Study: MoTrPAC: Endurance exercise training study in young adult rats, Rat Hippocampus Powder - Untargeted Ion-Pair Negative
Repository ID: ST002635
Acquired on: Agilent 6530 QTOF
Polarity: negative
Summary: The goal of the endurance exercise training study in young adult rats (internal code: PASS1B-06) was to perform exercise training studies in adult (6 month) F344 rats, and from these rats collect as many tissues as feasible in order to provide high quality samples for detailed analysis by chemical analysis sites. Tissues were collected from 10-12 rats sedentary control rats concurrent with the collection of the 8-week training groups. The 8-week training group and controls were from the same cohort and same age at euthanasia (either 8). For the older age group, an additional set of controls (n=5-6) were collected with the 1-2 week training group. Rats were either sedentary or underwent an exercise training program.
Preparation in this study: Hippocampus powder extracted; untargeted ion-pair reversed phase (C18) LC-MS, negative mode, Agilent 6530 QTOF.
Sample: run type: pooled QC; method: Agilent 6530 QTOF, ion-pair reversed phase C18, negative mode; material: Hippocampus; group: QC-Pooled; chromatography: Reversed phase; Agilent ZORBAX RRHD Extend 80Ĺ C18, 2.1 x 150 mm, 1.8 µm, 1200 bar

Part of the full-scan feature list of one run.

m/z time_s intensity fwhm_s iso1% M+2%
634.890 8 1.4e3 7 - -
638.967 12 1.4e3 29 - -
574.946 14 1.8e3 14 - -
522.973 15 1.3e3 19 - -
59.015 17 4.3e3 9 - -
310.202 17 2.5e3 7 - -
616.923 23 2.0e3 23 - -
640.956 24 1.2e3 15 - -
574.954 29 1.5e3 13 - -
690.915 32 1.3e3 13 - -
510.935 36 1.5e3 34 - -
618.917 41 1.4e3 24 - -
576.939 49 1.2e3 12 - -
1037.931 55 2.4e3 23 - -
538.993 60 5.1e3 3 - -
662.981 60 4.4e3 3 - -
864.968 60 3.9e3 5 - -
638.968 60 3.7e3 5 - -
766.983 60 3.7e3 6 - -
720.968 60 3.4e3 4 - -
826.981 60 3.1e3 4 - -
1144.949 60 3.0e3 10 - -
1041.917 61 5.9e3 9 - -
776.940 62 2.0e3 5 - -
870.947 65 6.2e3 5 - -
480.017 65 4.9e3 4 - -
465.037 65 3.6e3 5 - -
690.957 65 3.2e3 5 - -
979.951 65 2.9e3 5 - -
397.006 66 5.1e3 4 - -
1050.944 66 4.7e3 6 - -
774.963 66 4.4e3 6 - -
496.988 66 4.4e3 4 - -
469.059 66 3.9e3 5 - -
592.972 66 3.8e3 4 - -
749.033 66 3.6e3 5 - -
1137.915 66 3.1e3 5 - -
487.035 66 3.0e3 5 - -
1136.951 66 2.6e3 6 - -
1120.973 66 2.3e3 6 - -
1133.954 66 2.1e3 5 - -
1061.944 66 1.7e3 8 - -
1113.940 67 6.0e3 5 69 -
1120.860 67 5.9e3 5 - -
1023.940 67 5.9e3 5 - -
962.974 67 5.9e3 5 - -
1123.427 67 5.7e3 5 - -
1031.931 67 5.4e3 6 - -
1015.953 67 5.2e3 6 94 64
1122.857 67 5.2e3 5 - -
1108.885 67 4.9e3 5 - -
1197.944 67 4.8e3 6 - -
928.890 67 4.7e3 5 - -
1131.925 67 4.5e3 6 - -
982.939 67 4.5e3 5 - -
1129.914 67 4.4e3 6 - -
354.967 67 4.1e3 5 - -
1171.421 67 4.0e3 5 - -
602.991 67 3.7e3 5 - -
934.942 67 3.6e3 5 - -
1044.979 67 3.6e3 5 - -
1057.458 67 3.5e3 5 83 -
1025.444 67 3.4e3 4 - -
1026.874 67 3.3e3 5 - -
1065.449 67 3.0e3 6 - -
967.965 67 3.0e3 4 - -
946.001 67 3.0e3 5 - -
1130.417 67 2.9e3 5 - -
925.950 67 2.8e3 4 - -
999.976 67 2.7e3 5 - -
1016.459 67 2.6e3 4 186 -
979.027 67 2.6e3 5 - -
799.038 67 2.6e3 4 - -
998.915 67 2.5e3 4 - -
1096.934 67 2.4e3 6 - -
897.017 67 2.4e3 4 - -
619.047 67 2.3e3 4 - -
438.976 67 2.1e3 5 - -
569.043 67 2.1e3 5 - -
1098.956 68 5.8e3 5 - -
1195.940 68 5.6e3 5 - -
634.940 68 5.6e3 6 - -
844.882 68 5.1e3 6 - -
983.938 68 5.1e3 4 - -
1146.947 68 5.0e3 6 - -
254.984 68 4.8e3 5 - -
1074.434 68 4.6e3 5 - -
1082.919 68 4.5e3 4 - -
1039.914 68 4.2e3 9 - -
1048.968 68 4.2e3 5 - -
1156.441 68 4.1e3 6 72 -
940.866 68 4.1e3 6 - -
1066.447 68 4.0e3 6 114 -
731.057 68 4.0e3 5 - -
1122.428 68 3.9e3 4 - -
1142.965 68 3.8e3 5 - -
1196.445 68 3.8e3 5 186 -
1188.444 68 3.7e3 5 92 -
1073.435 68 3.6e3 5 - -
1163.430 68 3.6e3 5 221 -
1081.420 68 3.3e3 5 - -
1041.417 68 3.3e3 8 - -
1147.445 68 3.1e3 6 200 -
966.965 68 3.0e3 5 - -
701.054 68 2.7e3 6 - -
1099.464 68 2.6e3 4 - -
685.081 68 2.5e3 5 - -
520.983 68 2.4e3 5 - -
1126.980 68 1.9e3 4 - -
603.073 68 1.7e3 5 - -
993.047 69 2.6e3 6 - -
1143.954 69 1.6e3 6 - -
242.080 73 3.7e3 3 - -
316.117 74 4.5e3 4 - -
361.140 74 3.4e3 4 - -
653.118 74 3.1e3 5 - -
127.052 74 2.7e3 4 - -
278.981 74 2.7e3 4 - -
410.128 75 5.6e3 4 23 -
792.245 75 4.1e3 4 - -
286.978 75 3.3e3 5 - -
459.140 75 3.0e3 5 - -
794.110 75 2.0e3 5 - -
537.006 75 1.8e3 5 - -
841.120 76 3.9e3 3 - -
508.127 76 2.6e3 4 - -
521.033 76 2.2e3 5 - -
339.063 77 4.6e3 6 - -
432.130 77 2.9e3 5 - -
1029.381 78 5.5e3 3 - -
601.202 78 4.1e3 4 - -
438.149 78 2.4e3 4 - -
466.124 78 2.2e3 6 - -
364.092 78 2.2e3 8 - -
470.133 78 2.2e3 4 - -
286.061 79 5.6e3 6 19 -
292.080 79 4.0e3 6 - -
1073.393 79 3.0e3 6 48 40
1041.491 80 5.3e3 4 51 -
256.050 80 3.2e3 4 - -
276.131 80 2.4e3 4 - -
407.200 80 2.2e3 4 - -
1193.614 80 1.8e3 4 - -
1045.008 81 4.0e3 5 32 -
1079.449 81 2.8e3 4 50 -
277.059 81 2.1e3 3 - -
430.151 81 1.9e3 4 - -
539.197 81 1.8e3 4 - -
670.267 81 1.5e3 5 - -
226.039 81 1.4e3 8 - -
283.114 82 3.9e3 3 - -
169.062 82 1.7e3 4 - -
139.985 82 1.7e3 6 - -
796.286 82 1.5e3 5 - -
307.073 83 1.9e3 6 - -
726.234 84 4.5e3 8 - -
867.255 84 2.3e3 5 - -
369.101 84 1.8e3 4 - -
1060.269 85 5.6e3 3 24 -
877.204 85 5.1e3 4 - -
919.251 85 4.7e3 4 - -
506.143 85 3.9e3 6 - -
1018.224 85 3.3e3 4 30 -
242.079 85 3.2e3 7 - -
835.156 85 3.1e3 4 - -
830.229 85 2.7e3 9 - -
694.139 85 2.4e3 3 - -
1102.315 85 2.3e3 3 - -
758.166 85 2.2e3 6 - -
425.144 85 1.7e3 6 - -
168.044 85 1.4e3 6 - -
774.144 85 1.4e3 6 - -
941.232 85 1.4e3 4 - -
704.088 86 5.6e3 16 19 -
746.134 86 4.9e3 5 24 11
1169.192 86 4.3e3 14 39 -
971.246 86 3.5e3 6 25 -
1112.266 86 3.2e3 6 40 -
422.050 86 3.1e3 5 - -
563.068 86 2.8e3 5 - -
899.186 86 2.5e3 6 - -
1159.241 86 2.5e3 4 37 -
1040.203 86 2.5e3 5 27 -
566.164 86 1.5e3 4 - -
890.245 86 1.5e3 4 - -
998.157 86 1.5e3 6 - -
1084.091 86 1.5e3 15 40 -
669.145 86 1.4e3 11 - -
1139.176 86 1.4e3 6 - -
976.176 86 1.3e3 4 - -
502.052 86 1.3e3 17 - -
78.960 87 5.2e3 18 - -
303.013 87 4.7e3 19 - -
1050.154 87 4.6e3 14 30 -
810.163 87 2.2e3 12 30 -
967.152 87 2.0e3 11 34 27
243.062 87 1.8e3 6 - -
314.028 87 1.6e3 12 - -
1056.175 87 1.5e3 6 - -
943.074 87 1.5e3 16 - -
